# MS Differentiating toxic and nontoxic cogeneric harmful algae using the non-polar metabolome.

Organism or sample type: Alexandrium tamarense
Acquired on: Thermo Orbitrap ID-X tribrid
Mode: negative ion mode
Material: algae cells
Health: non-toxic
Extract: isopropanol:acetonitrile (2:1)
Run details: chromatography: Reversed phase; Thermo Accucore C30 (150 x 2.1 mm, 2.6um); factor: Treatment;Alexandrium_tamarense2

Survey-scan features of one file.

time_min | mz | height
2.30 | 569.442 | 4.6e5
2.30 | 596.380 | 4.5e5
2.30 | 471.333 | 4.4e5
2.30 | 839.564 | 3.8e5
2.30 | 555.426 | 3.4e5
2.30 | 540.436 | 3.1e5
2.30 | 653.427 | 2.7e5
2.30 | 379.234 | 2.2e5
2.30 | 586.351 | 2.0e5
2.30 | 711.505 | 2.0e5
2.30 | 329.270 | 1.9e5
2.30 | 409.278 | 1.9e5
2.30 | 751.536 | 1.9e5
2.30 | 755.382 | 1.8e5
2.30 | 697.490 | 1.8e5
2.30 | 599.452 | 1.8e5
2.30 | 610.476 | 1.7e5
2.30 | 709.490 | 1.7e5
2.30 | 598.440 | 1.7e5
2.30 | 679.479 | 1.7e5
2.30 | 1465.970 | 1.5e5
2.30 | 651.411 | 1.4e5
2.30 | 1033.538 | 1.4e5
2.31 | 524.360 | 8.9e5
2.31 | 939.536 | 8.0e5
2.31 | 655.473 | 7.2e5
2.31 | 567.426 | 6.5e5
2.31 | 377.282 | 6.4e5
2.31 | 449.364 | 4.8e5
2.31 | 751.443 | 4.3e5
2.31 | 1021.565 | 3.7e5
2.31 | 835.488 | 3.6e5
2.31 | 611.452 | 3.5e5
2.31 | 897.533 | 3.2e5
2.31 | 729.354 | 3.0e5
2.31 | 630.383 | 2.7e5
2.31 | 593.442 | 2.6e5
2.31 | 953.146 | 2.6e5
2.31 | 741.354 | 2.5e5
2.31 | 437.268 | 2.4e5
2.31 | 627.447 | 2.0e5
2.31 | 697.526 | 1.8e5
2.31 | 901.478 | 1.7e5
2.31 | 447.326 | 1.7e5
2.31 | 383.280 | 1.4e5
2.31 | 538.421 | 1.4e5
2.31 | 425.306 | 8.4e5
2.31 | 447.297 | 6.8e5
2.31 | 509.362 | 6.6e5
2.31 | 455.375 | 6.2e5
2.31 | 899.460 | 5.0e5
2.31 | 893.494 | 3.8e5
2.31 | 861.493 | 3.7e5
2.31 | 519.370 | 3.2e5
2.31 | 373.296 | 2.7e5
2.31 | 375.252 | 2.6e5
2.31 | 502.376 | 2.3e5
2.31 | 159.979 | 2.3e5
2.31 | 411.210 | 2.2e5
2.31 | 449.312 | 1.8e5
2.31 | 739.536 | 1.8e5
2.31 | 753.516 | 1.8e5
2.31 | 843.428 | 1.7e5
2.31 | 584.461 | 1.7e5
2.31 | 719.438 | 1.7e5
2.31 | 339.254 | 1.6e5
2.31 | 725.521 | 1.5e5
2.32 | 787.477 | 9.4e5
2.32 | 656.333 | 7.7e5
2.32 | 421.309 | 7.1e5
2.32 | 437.258 | 6.1e5
2.32 | 465.336 | 5.9e5
2.32 | 767.462 | 5.1e5
2.32 | 962.932 | 4.8e5
2.32 | 453.290 | 4.7e5
2.32 | 823.446 | 4.1e5
2.32 | 428.158 | 4.0e5
2.32 | 328.127 | 2.8e5
2.32 | 971.520 | 2.5e5
2.32 | 453.195 | 2.4e5
2.32 | 664.383 | 1.8e5
2.32 | 323.013 | 1.4e5
2.33 | 619.361 | 8.5e5
2.33 | 867.485 | 4.2e5
2.33 | 411.359 | 3.0e5
2.33 | 655.388 | 2.8e5
2.33 | 425.164 | 2.8e5
2.33 | 714.443 | 2.5e5
2.33 | 788.472 | 2.4e5
2.33 | 819.469 | 1.9e5
2.33 | 191.020 | 1.5e5
2.33 | 531.383 | 1.4e5
2.33 | 862.424 | 1.4e5
2.34 | 170.833 | 7.6e5
2.34 | 669.377 | 6.2e5
2.34 | 168.836 | 5.4e5
2.34 | 777.446 | 5.4e5
2.34 | 172.830 | 4.8e5
2.34 | 931.471 | 4.3e5
2.34 | 174.829 | 2.7e5
2.34 | 651.339 | 2.5e5
2.34 | 717.424 | 2.5e5
2.34 | 567.088 | 1.5e5
2.35 | 871.486 | 6.8e5
2.35 | 667.421 | 4.4e5
2.35 | 744.441 | 4.1e5
2.35 | 890.564 | 3.6e5
2.35 | 954.632 | 3.1e5
2.35 | 755.474 | 2.2e5
2.35 | 741.425 | 2.1e5
2.35 | 908.575 | 1.5e5
2.36 | 779.414 | 5.8e5
2.36 | 793.441 | 3.8e5
2.36 | 415.307 | 2.0e5
2.36 | 172.832 | 1.7e5
2.37 | 377.268 | 8.5e5
2.37 | 913.561 | 8.3e5
2.37 | 403.267 | 3.1e5
2.38 | 837.548 | 4.9e5
2.38 | 687.394 | 4.3e5
2.38 | 872.489 | 4.2e5
2.38 | 779.462 | 3.6e5
2.38 | 1053.520 | 3.5e5
2.38 | 905.494 | 3.3e5
2.38 | 823.499 | 3.0e5
2.38 | 607.385 | 2.8e5
2.38 | 620.357 | 2.7e5
2.38 | 899.549 | 2.7e5
2.38 | 754.462 | 2.6e5
2.38 | 669.495 | 2.2e5
2.39 | 643.338 | 8.6e5
2.39 | 421.275 | 8.5e5
2.39 | 743.438 | 7.6e5
2.39 | 443.302 | 7.5e5
2.39 | 765.446 | 7.0e5
2.39 | 894.541 | 6.8e5
2.39 | 969.504 | 6.2e5
2.39 | 493.391 | 6.2e5
2.39 | 527.433 | 5.1e5
2.39 | 645.377 | 4.9e5
2.39 | 869.473 | 4.6e5
2.39 | 669.437 | 4.2e5
2.39 | 463.380 | 4.2e5
2.39 | 895.509 | 3.6e5
2.39 | 733.358 | 2.9e5
2.39 | 429.267 | 2.9e5
2.39 | 567.390 | 2.7e5
2.39 | 881.509 | 2.6e5
2.39 | 327.290 | 2.6e5
2.39 | 525.344 | 2.5e5
2.39 | 723.542 | 2.4e5
2.39 | 719.394 | 2.2e5
2.39 | 441.395 | 2.2e5
2.39 | 589.349 | 1.8e5
2.39 | 753.552 | 1.7e5
2.40 | 881.449 | 8.9e5
2.40 | 509.362 | 8.8e5
2.40 | 842.491 | 8.3e5
2.40 | 439.343 | 6.1e5
2.40 | 553.389 | 6.0e5
2.40 | 853.543 | 5.8e5
2.40 | 430.195 | 5.3e5
2.40 | 757.420 | 5.2e5
2.40 | 641.440 | 5.1e5
2.40 | 455.411 | 5.0e5
2.40 | 173.435 | 4.8e5
2.40 | 856.579 | 3.9e5
2.40 | 625.362 | 3.8e5
2.40 | 427.201 | 3.8e5
2.40 | 842.527 | 3.6e5
2.40 | 670.440 | 3.4e5
2.40 | 885.570 | 3.2e5
2.40 | 635.489 | 3.1e5
2.40 | 398.327 | 3.1e5
2.40 | 951.494 | 3.0e5
2.40 | 847.488 | 3.0e5
2.40 | 826.445 | 2.7e5
2.40 | 881.538 | 2.4e5
2.40 | 663.484 | 2.3e5
2.40 | 383.353 | 2.3e5
2.40 | 640.487 | 2.1e5
2.40 | 707.510 | 2.0e5
2.40 | 778.450 | 1.9e5
2.40 | 821.485 | 1.8e5
2.41 | 539.433 | 8.3e5
2.41 | 353.306 | 7.9e5
2.41 | 453.359 | 7.8e5
2.41 | 675.425 | 7.3e5
2.41 | 565.447 | 7.2e5
2.41 | 775.477 | 6.2e5
2.41 | 537.417 | 6.0e5
2.41 | 598.328 | 5.6e5
2.41 | 507.406 | 5.4e5
2.41 | 623.452 | 5.0e5
2.41 | 753.459 | 4.8e5
2.41 | 469.318 | 4.0e5
2.41 | 967.567 | 4.0e5
2.41 | 607.458 | 3.9e5
2.41 | 787.427 | 3.9e5
2.41 | 785.426 | 3.9e5
